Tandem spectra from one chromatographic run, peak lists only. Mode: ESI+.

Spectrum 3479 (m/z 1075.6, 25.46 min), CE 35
929.3 100
423.3 65
599.2 62
581.3 40
441.4 21
748.8 19
405.4 16
737.2 10
537.5 6
616.9 5
928.6 4
980.6 4
1029.4 4
731.3 4

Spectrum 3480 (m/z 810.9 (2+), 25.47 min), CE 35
736.6 100
680.2 65
1164.6 20
666.1 20
788.1 18
737.5 15
722.7 14
1165.6 13
681.2 10
1221.6 9
1065.5 9
1222.7 7
793.6 7
727.7 7

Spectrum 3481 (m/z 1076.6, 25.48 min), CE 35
929.1 100
423.3 72
599.3 50
581.4 41
441.4 27
930.3 25
748.7 24
424.4 16
600.3 13
750.1 10
582.4 8
749.3 8
555.4 7
767.1 6

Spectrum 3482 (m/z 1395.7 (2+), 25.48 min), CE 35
615.4 100
597.2 35
877.1 34
633.1 30
1070.8 21
745.5 18
421.6 14
903.4 13
504.7 12
619.3 12
585.1 11
467.7 11
895.2 11
499.2 9

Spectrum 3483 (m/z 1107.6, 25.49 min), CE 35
615.3 100
439.3 67
421.4 61
597.3 36
1051.1 31
579.5 30
423.6 30
457.2 29
974.0 29
945.3 29
975.1 26
765.0 23
956.4 21
571.0 21

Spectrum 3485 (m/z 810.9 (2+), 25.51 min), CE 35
736.6 100
680.1 67
737.6 25
1164.6 19
722.6 19
788.0 17
666.6 11
1165.6 11
665.9 11
681.0 8
1065.6 8
1221.6 7
1222.5 6
994.6 5

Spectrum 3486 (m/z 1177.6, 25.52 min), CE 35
581.4 100
423.4 90
599.3 24
1081.6 24
967.1 21
405.5 18
617.5 17
365.2 12
835.5 10
1139.5 10
439.6 9
535.5 9
641.6 8
799.3 8

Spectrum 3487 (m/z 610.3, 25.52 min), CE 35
397.3 100
448.3 92
398.3 26
449.3 24
577.3 20
195.1 16
436.3 13
365.2 12
368.3 9
578.4 8
236.3 7
450.3 6
366.2 5
592.3 4

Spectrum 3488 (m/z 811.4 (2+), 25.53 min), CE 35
736.7 100
680.6 39
679.8 34
737.6 23
1164.6 20
788.1 18
666.1 16
722.6 15
1165.6 11
1221.6 10
1065.6 9
793.4 9
1066.6 7
1222.7 7

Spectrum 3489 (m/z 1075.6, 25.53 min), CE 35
929.0 100
423.4 73
599.2 58
441.4 44
981.3 41
581.2 33
911.4 21
748.8 19
766.9 18
737.1 16
391.2 13
475.6 13
617.5 11
405.5 11

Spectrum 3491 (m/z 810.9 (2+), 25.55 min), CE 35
736.7 100
680.1 58
737.7 18
666.2 18
1164.6 18
722.7 16
788.1 14
1165.5 11
1065.5 8
1221.6 8
681.0 7
793.7 6
727.9 6
1222.6 6

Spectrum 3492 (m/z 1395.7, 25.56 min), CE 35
615.4 100
439.4 46
597.5 32
1313.7 18
421.4 17
596.7 17
457.3 16
1233.2 10
876.9 10
403.5 10
579.4 9
1053.3 9
633.0 6
399.4 6

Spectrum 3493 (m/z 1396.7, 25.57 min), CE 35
615.3 100
457.2 49
632.9 40
439.3 33
1233.4 24
421.3 24
597.5 23
975.1 21
1313.8 19
616.5 17
634.0 12
579.4 11
1232.5 10
813.4 9

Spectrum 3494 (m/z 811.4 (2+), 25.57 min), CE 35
736.6 100
680.2 46
1164.6 20
788.2 19
737.6 19
666.1 14
722.7 13
681.2 10
1165.6 8
1221.6 8
1065.5 7
793.7 5
727.7 5
1222.6 5

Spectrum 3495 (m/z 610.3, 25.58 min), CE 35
397.3 100
448.3 94
398.3 27
449.3 26
577.3 19
436.3 18
195.2 13
365.2 12
368.2 11
236.2 10
578.4 7
366.3 4

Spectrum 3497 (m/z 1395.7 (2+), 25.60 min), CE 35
615.3 100
439.4 62
1232.9 40
457.3 35
597.5 33
1313.5 29
517.2 17
421.6 14
633.0 13
579.6 12
813.1 11
1035.6 10
858.7 8
616.2 7

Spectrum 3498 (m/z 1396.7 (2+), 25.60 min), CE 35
615.2 100
633.2 37
439.4 35
579.4 26
597.3 25
421.5 24
1233.2 17
457.5 16
1314.2 15
616.2 13
894.9 11
1106.8 11
1232.5 9
1815.0 9

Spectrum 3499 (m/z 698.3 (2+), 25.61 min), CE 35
680.3 100
660.5 60
536.2 50
664.9 48
992.7 40
574.5 37
559.2 36
982.6 29
635.0 27
367.4 26
286.3 24
537.4 24
586.7 23
379.2 22

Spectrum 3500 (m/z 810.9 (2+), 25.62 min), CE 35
736.7 100
679.9 33
680.6 30
1164.6 19
737.6 18
788.1 16
1165.6 12
665.9 11
1221.6 11
722.4 10
723.0 9
1065.6 9
793.3 8
1222.7 8

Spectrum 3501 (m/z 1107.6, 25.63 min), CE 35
615.2 100
421.5 49
439.3 46
597.3 41
457.3 29
579.4 21
571.4 18
945.3 15
553.4 14
765.1 8
423.3 7
598.5 7
339.2 6
381.5 5

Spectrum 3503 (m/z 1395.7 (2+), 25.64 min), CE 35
615.4 100
457.3 52
421.5 41
439.3 33
579.5 28
633.0 26
597.4 21
764.7 17
403.5 16
1233.1 13
1815.1 13
399.2 12
1331.0 10
1219.5 9

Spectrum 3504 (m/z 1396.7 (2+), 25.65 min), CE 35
615.3 100
633.1 41
439.3 35
457.2 34
597.3 30
1314.2 30
421.3 27
616.5 21
1815.1 18
579.4 16
1813.9 15
1232.8 12
1315.0 12
651.0 11

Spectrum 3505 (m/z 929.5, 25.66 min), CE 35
423.3 100
581.4 67
599.3 67
573.2 35
731.2 28
555.4 25
441.4 24
405.4 20
713.5 10
424.4 8
749.0 7
582.4 7
574.2 6
600.2 6

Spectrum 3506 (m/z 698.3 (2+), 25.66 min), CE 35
680.6 100
607.2 87
285.2 86
353.5 85
681.6 83
682.6 76
733.2 72
479.4 61
975.4 58
1127.2 55
642.3 53
557.2 47
537.4 41
867.0 39

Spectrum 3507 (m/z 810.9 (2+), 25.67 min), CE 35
736.7 100
680.1 62
666.1 23
1164.6 22
737.7 17
722.6 14
681.1 12
788.5 11
1221.7 11
1165.7 10
1065.5 10
793.6 8
727.7 7
1222.7 7

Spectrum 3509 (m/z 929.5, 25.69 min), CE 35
423.4 100
581.3 67
599.3 53
573.2 29
731.4 26
441.3 24
405.4 20
555.3 20
713.3 10
424.5 10
582.5 9
365.4 7
749.2 6
695.4 6

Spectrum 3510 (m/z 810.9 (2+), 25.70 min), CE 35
736.6 100
680.1 69
737.6 28
666.1 23
788.1 22
681.1 16
1164.6 16
722.3 10
1165.6 9
1065.6 9
1221.6 8
994.6 8
723.2 8
1166.7 5

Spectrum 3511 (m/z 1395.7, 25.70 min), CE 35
457.4 100
1313.9 81
1251.1 58
896.3 53
615.5 49
1057.0 48
717.7 47
403.4 45
649.6 42
1069.3 40
439.5 33
1233.0 33
579.6 33
633.1 30

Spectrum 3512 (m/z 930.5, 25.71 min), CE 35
423.4 100
599.3 63
581.3 58
731.4 35
600.3 29
582.4 26
405.4 25
424.5 24
573.1 23
555.3 18
441.4 17
556.2 10
574.0 10
748.8 9

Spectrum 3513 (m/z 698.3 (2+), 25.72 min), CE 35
588.7 100
435.4 88
579.9 61
619.2 56
565.5 53
560.8 46
680.7 46
484.5 35
1013.4 34
518.4 32
620.5 32
516.7 31
307.3 31
681.3 24

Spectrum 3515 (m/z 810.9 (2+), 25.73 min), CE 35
736.6 100
679.9 34
680.6 30
737.6 23
1164.7 18
788.1 16
1165.7 12
1221.6 12
723.1 11
666.6 10
1065.6 10
722.4 9
665.9 8
793.3 7

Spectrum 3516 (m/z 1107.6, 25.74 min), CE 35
615.3 100
421.4 44
457.4 43
439.3 40
597.4 38
945.3 18
764.9 17
579.3 17
633.2 15
553.3 14
951.1 11
570.8 11
423.4 9
609.5 9

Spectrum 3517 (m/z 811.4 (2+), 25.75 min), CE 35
736.7 100
680.1 50
1164.6 19
737.6 18
722.7 15
788.7 12
1165.6 11
787.9 10
681.1 10
666.6 8
1221.6 8
665.9 8
1065.6 7
793.2 7

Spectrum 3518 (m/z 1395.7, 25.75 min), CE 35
439.5 100
421.7 56
615.5 54
457.4 54
614.8 32
597.5 32
579.5 22
633.2 22
1247.7 22
812.9 18
1130.7 16
1321.0 14
894.8 13
1107.3 11

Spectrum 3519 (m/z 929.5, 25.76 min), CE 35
423.4 100
581.2 52
599.6 40
573.3 36
555.2 29
713.6 25
731.2 21
405.3 19
441.3 18
598.8 15
424.5 13
574.1 8
664.4 8
678.3 7

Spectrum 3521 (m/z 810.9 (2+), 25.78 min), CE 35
736.4 100
737.1 71
680.0 57
680.6 45
666.1 35
1164.6 31
722.7 28
788.1 24
1165.6 16
793.3 14
1222.7 13
1221.6 13
1065.4 12
994.6 8

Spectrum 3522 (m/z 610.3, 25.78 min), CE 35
448.3 100
397.2 99
577.3 26
398.3 25
449.3 21
195.2 20
365.3 13
436.2 12
368.2 11
578.4 10
236.1 10
450.3 5
399.3 4
395.4 4

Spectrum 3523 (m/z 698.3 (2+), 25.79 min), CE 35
661.0 100
975.0 52
514.8 51
317.4 36
516.7 35
628.8 35
369.1 34
645.0 34
492.4 31
681.2 30
342.3 29
581.4 27
678.3 23
378.8 21

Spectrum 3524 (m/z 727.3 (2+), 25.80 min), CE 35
991.0 100
1122.9 46
992.3 38
331.0 19
1124.1 18
597.4 15
630.1 11
829.1 10
673.2 9
665.7 9
696.4 7
709.5 7
666.9 6
585.3 6

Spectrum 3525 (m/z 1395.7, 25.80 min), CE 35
1314.2 100
1107.2 52
695.2 51
747.7 47
579.8 36
597.4 34
939.5 31
633.5 27
1233.2 24
1185.1 19
1257.7 17
439.7 16
1114.6 11

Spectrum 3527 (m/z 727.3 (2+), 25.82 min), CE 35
991.1 100
1123.0 60
331.0 11
529.0 11
673.1 11
431.2 8
828.9 8
309.0 8
493.6 7
271.1 7
648.6 6
473.1 6
413.2 6
660.4 6

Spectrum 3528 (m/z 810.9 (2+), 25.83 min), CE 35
736.7 100
680.1 61
666.2 20
1164.6 20
722.7 20
681.1 17
737.5 15
1165.6 14
787.9 11
1221.5 11
793.5 11
788.7 10
1065.5 9
994.5 7

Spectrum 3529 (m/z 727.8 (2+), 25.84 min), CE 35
991.1 100
1123.0 39
331.0 14
1124.1 12
992.1 10
270.7 7
829.4 6
649.1 3
597.7 3

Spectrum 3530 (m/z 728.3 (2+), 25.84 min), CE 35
991.1 100
1123.0 44
992.1 20
1124.0 16
331.0 14
270.7 4
649.0 3
211.2 3

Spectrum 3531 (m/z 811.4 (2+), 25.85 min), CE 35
736.4 100
680.1 100
737.1 99
1164.6 34
666.2 32
788.2 31
722.7 25
681.1 23
1165.6 20
1221.6 13
1065.6 13
727.7 11
793.7 10
792.9 9

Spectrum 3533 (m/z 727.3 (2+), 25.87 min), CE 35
991.3 100
1123.3 50
990.7 24
330.9 12
1122.6 7
649.2 4
270.8 3

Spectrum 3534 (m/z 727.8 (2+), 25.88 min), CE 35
991.1 100
1123.1 55
331.1 11
992.1 5
649.1 4
271.0 4
330.4 4

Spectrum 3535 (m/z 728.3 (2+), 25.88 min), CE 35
991.1 100
1123.1 53
992.2 21
331.0 12
1124.3 8
990.5 7
270.7 6
649.1 5
829.1 4

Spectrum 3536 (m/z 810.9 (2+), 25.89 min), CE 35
736.6 100
679.9 36
680.6 31
737.6 23
1164.5 22
666.1 17
722.7 17
788.0 14
1165.5 11
1221.7 10
1065.6 9
788.8 8
793.1 8
1222.6 6

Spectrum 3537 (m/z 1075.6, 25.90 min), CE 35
929.2 100
423.5 92
599.3 85
581.3 51
731.3 30
555.2 26
405.6 22
441.5 17
573.1 16
440.8 15
713.4 13
749.2 12
407.8 11
401.1 11

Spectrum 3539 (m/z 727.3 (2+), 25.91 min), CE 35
991.2 100
1123.2 58
331.0 12
1122.6 8
990.4 7
829.3 7
270.7 5
649.1 4

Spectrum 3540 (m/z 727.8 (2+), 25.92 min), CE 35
991.1 100
1123.2 60
331.0 14
992.2 6
829.2 4
270.9 4

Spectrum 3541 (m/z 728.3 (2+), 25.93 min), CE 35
991.1 100
1123.0 47
992.2 18
330.9 14
1124.3 7

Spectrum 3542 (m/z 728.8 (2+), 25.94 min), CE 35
991.1 100
992.1 50
1123.2 44
1124.1 20
330.8 17
270.8 9
649.0 5
1122.5 4

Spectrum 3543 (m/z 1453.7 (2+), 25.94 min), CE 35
1291.1 100
1371.7 58
473.4 50
631.1 50
1914.0 32
952.9 32
1290.1 24
991.4 21
529.9 18
613.6 16
631.8 14
1915.9 12
1397.8 11
1225.5 10

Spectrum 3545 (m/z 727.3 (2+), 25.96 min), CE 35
991.2 100
1123.0 38
331.0 11
648.9 10
829.1 5
270.7 4
646.0 4

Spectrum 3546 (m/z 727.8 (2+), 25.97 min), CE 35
991.1 100
1123.1 59
331.1 14
992.1 7
829.2 7
1124.1 5
270.9 4
649.0 3

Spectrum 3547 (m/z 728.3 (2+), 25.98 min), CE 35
991.1 100
1123.1 43
992.1 24
330.9 19
1124.2 12
829.2 6
270.9 6
1122.5 5
649.0 4
830.3 3

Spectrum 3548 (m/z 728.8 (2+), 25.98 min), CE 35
991.1 100
992.1 65
1123.1 47
330.9 36
1124.1 32
993.0 16
1129.0 14
270.8 11
646.1 11
830.1 10
556.1 9
829.3 7
456.4 7
990.4 5

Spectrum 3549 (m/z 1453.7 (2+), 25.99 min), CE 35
952.8 100
407.4 34
1372.0 32
613.0 31
1425.9 29
953.5 28
1304.1 27
425.3 24
1292.1 19
829.1 17
1306.3 14
1301.9 13
583.3 12
991.1 12

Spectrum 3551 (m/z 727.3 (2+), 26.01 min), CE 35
991.0 100
1122.9 30
330.9 18
1128.9 10
555.6 7
1129.9 7
829.2 7
437.4 7
935.0 6
491.2 5
992.2 5
646.4 5
631.2 4
645.3 4

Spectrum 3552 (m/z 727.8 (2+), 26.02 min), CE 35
991.1 100
1122.9 29
1123.8 22
992.2 18
331.1 17
330.4 16
829.3 16
555.9 11
645.8 10
1129.5 9
455.4 9
270.7 8
649.2 7
961.3 7

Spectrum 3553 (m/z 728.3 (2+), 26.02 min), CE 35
991.1 100
1123.0 36
992.2 32
331.0 17
1124.0 12
829.1 11
646.2 9
1128.9 9
1130.1 8
649.3 7
830.3 7
631.3 5
468.4 5
270.5 5

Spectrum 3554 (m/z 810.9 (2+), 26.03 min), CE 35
736.7 100
680.1 67
1164.6 22
737.6 19
666.1 18
722.7 16
1165.6 13
681.1 12
1221.6 12
788.8 11
1065.5 10
793.3 10
787.9 9
727.5 6

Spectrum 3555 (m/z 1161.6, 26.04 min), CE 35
441.4 100
423.3 98
599.4 84
895.5 64
1008.8 52
953.2 41
767.2 40
563.2 37
405.5 36
1125.3 36
627.4 31
689.0 29
580.9 28
353.2 26

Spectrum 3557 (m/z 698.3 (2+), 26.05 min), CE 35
975.2 100
813.2 19
526.9 17
1106.7 17
976.4 16
895.4 14
430.3 14
518.0 12
586.7 11
680.3 11
562.3 9
623.6 9
811.1 8
672.2 8

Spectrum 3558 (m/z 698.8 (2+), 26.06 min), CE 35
975.1 100
1107.1 30
976.3 11
420.9 11
813.8 9
1108.1 8
517.9 7
522.5 6
617.3 5
527.1 5
289.1 5
439.6 5
430.9 4
812.7 4

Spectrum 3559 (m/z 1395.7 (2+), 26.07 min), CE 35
615.4 100
439.4 69
579.3 67
597.4 55
1313.7 47
1232.9 38
421.3 29
457.5 21
632.8 21
894.9 21
1232.2 20
553.6 18
777.4 13
481.3 11

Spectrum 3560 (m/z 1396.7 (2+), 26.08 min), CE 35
615.3 100
1314.0 57
439.4 55
895.2 48
421.5 43
597.2 42
1815.0 33
632.9 32
579.5 29
457.3 29
616.3 26
633.5 21
598.4 18
1053.7 16

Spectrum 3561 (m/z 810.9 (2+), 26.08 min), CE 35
736.6 100
680.5 39
679.8 36
737.6 21
1164.5 16
722.7 14
1165.7 13
793.5 12
665.9 12
788.0 11
788.7 10
727.9 10
1221.6 8
666.6 8

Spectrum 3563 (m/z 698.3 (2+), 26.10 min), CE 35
975.2 100
1107.1 23
632.8 10
616.8 10
518.1 10
975.9 9
439.6 9
615.4 7
814.4 7
229.1 6
796.0 5
421.2 5
681.4 5
938.4 5

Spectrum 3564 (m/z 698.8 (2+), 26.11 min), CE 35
975.0 100
976.1 27
1107.0 18
813.2 11
421.2 9
824.0 8
608.4 7
457.3 7
527.0 6
289.1 6
810.9 6
680.2 6
535.9 5
517.9 5

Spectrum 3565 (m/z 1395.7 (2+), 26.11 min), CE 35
615.3 100
439.3 63
1233.0 47
421.4 43
579.4 34
457.3 30
597.3 28
1635.5 27
1314.0 24
633.2 23
399.4 15
895.2 14
1815.4 13
893.8 12

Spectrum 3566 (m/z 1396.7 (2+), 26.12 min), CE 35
615.2 100
421.5 54
1314.0 52
1314.9 45
457.2 43
597.3 31
439.4 29
1233.1 26
616.3 25
1815.6 24
633.2 22
1234.0 20
579.2 17
896.2 16

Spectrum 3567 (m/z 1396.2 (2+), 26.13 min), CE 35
615.3 100
597.3 34
457.4 33
1233.0 30
579.4 30
439.4 28
633.0 26
421.4 24
1814.7 24
1313.7 21
711.4 13
1234.0 12
894.6 11
553.3 10

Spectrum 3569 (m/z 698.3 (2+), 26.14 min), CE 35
975.2 100
813.1 37
518.2 32
974.5 30
1107.2 23
559.6 22
957.3 22
976.0 21
572.0 18
681.0 13
608.0 10
522.4 10
421.1 10
633.0 10

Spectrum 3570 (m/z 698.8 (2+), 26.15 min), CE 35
975.1 100
1107.2 27
421.1 16
976.5 15
518.4 15
813.2 14
527.0 13
1108.2 11
457.6 11
430.0 10
618.1 10
802.0 8
439.4 8
590.1 7

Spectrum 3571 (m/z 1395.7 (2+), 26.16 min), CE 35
615.4 100
439.5 51
1232.9 49
579.3 36
895.0 35
457.5 30
597.5 28
633.2 28
1035.7 22
876.4 17
421.5 17
1313.8 17
812.5 16
813.2 15

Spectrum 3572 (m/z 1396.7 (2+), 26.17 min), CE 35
615.3 100
597.4 55
633.0 54
421.4 53
439.4 37
1233.1 36
1314.0 29
457.3 27
895.0 22
1314.8 21
1814.6 19
458.5 18
579.6 17
535.4 15

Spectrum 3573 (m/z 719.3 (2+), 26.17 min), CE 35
975.0 100
1106.9 56
829.1 21
330.8 16
976.1 10
620.8 7
649.1 7
961.0 6
631.4 6
667.2 5
1107.9 5
637.1 5
675.1 4
1013.2 4

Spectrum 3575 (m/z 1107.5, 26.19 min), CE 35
958.3 100
976.2 41
1089.4 25
959.3 10
932.4 6
587.1 6
605.1 6
930.4 6
736.2 6
719.3 5
588.1 5
977.3 5
1071.4 4
1090.4 4

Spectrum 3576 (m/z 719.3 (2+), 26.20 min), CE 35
975.1 100
1107.0 32
829.0 28
1106.4 15
667.2 11
976.3 11
331.0 9
459.5 5
812.9 5
701.3 5
961.2 5
649.2 5
211.1 5
956.9 4

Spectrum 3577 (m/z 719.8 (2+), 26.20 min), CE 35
975.1 100
1107.1 46
976.1 30
829.2 28
1106.4 19
1108.0 17
330.9 17
270.9 9
961.0 7
1014.6 4
812.9 4
490.4 4
830.3 4
587.3 3

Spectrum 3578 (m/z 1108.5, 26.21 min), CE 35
958.3 100
976.2 52
959.3 51
1089.4 34
977.3 20
1090.4 16
932.3 10
736.2 9
587.3 9
719.2 8
930.3 8
605.1 6
588.2 6
933.3 6

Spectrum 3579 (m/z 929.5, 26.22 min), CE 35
423.4 100
599.2 59
581.4 57
441.4 26
405.5 20
582.4 10
749.0 10
365.4 8
424.4 7
600.4 5
731.4 4
537.7 3
555.2 3

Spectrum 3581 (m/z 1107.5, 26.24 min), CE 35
958.3 100
976.2 45
1089.4 27
959.4 19
932.2 8
977.3 8
930.3 7
605.2 7
1090.4 7
587.2 6
736.0 6
588.2 5
719.1 5
1071.4 5

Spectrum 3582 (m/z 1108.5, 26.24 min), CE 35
958.3 100
976.2 53
959.4 52
1089.4 34
977.3 22
1090.4 16
932.3 13
736.1 9
719.3 9
605.1 9
587.3 8
588.2 7
570.3 7
930.2 5

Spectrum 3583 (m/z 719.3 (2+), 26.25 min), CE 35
975.0 100
1106.9 65
829.3 65
330.7 34
622.1 30
539.3 27
588.1 16
975.9 13
677.1 12
700.4 10
1128.8 9
488.1 7
961.4 7
957.2 7

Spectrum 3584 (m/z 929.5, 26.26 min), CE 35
423.3 100
581.4 80
599.3 55
441.3 27
405.5 27
582.4 11
600.4 10
731.6 10
271.5 7
424.4 7
786.0 7
555.3 5
447.7 5
779.3 4

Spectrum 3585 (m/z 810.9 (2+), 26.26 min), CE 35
736.6 100
679.9 33
737.5 32
680.5 29
1164.6 17
665.9 14
1165.6 11
722.4 9
1221.5 8
723.1 8
1065.7 7
793.8 7
666.6 6
1222.5 6

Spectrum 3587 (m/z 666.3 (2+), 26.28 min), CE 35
939.1 100
593.2 89
847.0 53
503.1 48
1084.9 46
1023.0 22
415.1 19
565.3 17
1085.9 15
247.0 13
776.8 11
583.2 10
406.2 10
511.9 9

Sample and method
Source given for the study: Glycine max
Acquired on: LTQ-FT (Thermo Fisher Scientific)
Run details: organism: Glycine max; cultivar: Kamogawashichiri; tissue: green seed
Title: Comparison of seed metabolites among soybean varieties
